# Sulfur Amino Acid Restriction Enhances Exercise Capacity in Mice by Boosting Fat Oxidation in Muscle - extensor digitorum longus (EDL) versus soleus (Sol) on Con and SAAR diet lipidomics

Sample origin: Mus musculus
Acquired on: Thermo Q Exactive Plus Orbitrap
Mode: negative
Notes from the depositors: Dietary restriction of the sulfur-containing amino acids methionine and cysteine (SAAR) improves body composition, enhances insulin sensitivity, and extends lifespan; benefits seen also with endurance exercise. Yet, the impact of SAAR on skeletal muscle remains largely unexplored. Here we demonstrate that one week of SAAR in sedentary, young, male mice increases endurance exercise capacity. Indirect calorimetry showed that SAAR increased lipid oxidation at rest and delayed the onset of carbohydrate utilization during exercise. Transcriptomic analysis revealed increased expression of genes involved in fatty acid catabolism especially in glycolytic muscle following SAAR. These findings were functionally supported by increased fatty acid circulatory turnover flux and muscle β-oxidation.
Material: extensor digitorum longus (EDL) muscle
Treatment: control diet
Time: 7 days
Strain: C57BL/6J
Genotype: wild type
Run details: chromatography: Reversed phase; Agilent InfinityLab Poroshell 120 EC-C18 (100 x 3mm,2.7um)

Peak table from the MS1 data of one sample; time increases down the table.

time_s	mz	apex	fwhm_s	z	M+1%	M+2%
456	229.181	4.0e5	27	-	-	-
456	369.228	3.2e5	17	-	-	-
456	351.254	3.1e5	35	-	-	-
456	221.191	2.2e5	10	-	-	-
456	423.312	2.2e5	27	-	-	-
456	309.150	1.9e5	8	-	-	-
456	337.135	1.6e5	7	-	-	-
456	337.185	1.5e5	13	-	-	-
456	299.123	1.4e5	7	-	-	-
456	459.289	1.4e5	7	-	-	-
456	357.208	1.3e5	35	-	-	-
456	553.375	1.3e5	52	-	-	-
456	447.289	1.1e5	11	-	-	-
456	398.218	1.1e5	6	-	-	-
456	597.401	1.1e5	50	-	-	-
456	530.333	1.0e5	24	-	-	-
456	503.315	9.7e4	21	-	-	-
456	245.103	9.1e4	22	-	-	-
457	281.212	3.2e5	27	-	-	-
457	467.338	3.0e5	60	-	-	-
457	497.349	2.8e5	48	-	-	-
457	453.323	2.4e5	49	-	-	-
457	270.208	1.9e5	10	-	-	-
457	500.359	1.9e5	10	-	-	-
457	285.186	1.6e5	15	-	-	-
457	433.273	1.6e5	10	-	-	-
457	295.175	1.6e5	7	-	-	-
457	263.950	1.5e5	81	-	-	-
457	435.275	1.0e5	53	-	-	-
457	219.176	1.0e5	21	-	-	-
457	203.108	9.6e4	8	-	-	-
457	557.406	9.2e4	41	-	-	-
457	504.318	9.2e4	13	-	-	-
457	599.417	9.1e4	11	-	-	-
457	543.216	9.0e4	8	-	-	-
457	474.307	8.7e4	14	-	-	-
457	215.129	8.7e4	28	-	-	-
457	461.269	8.4e4	10	-	-	-
459	315.254	6.7e5	18	1	22	-
459	397.296	6.5e5	17	1	27	-
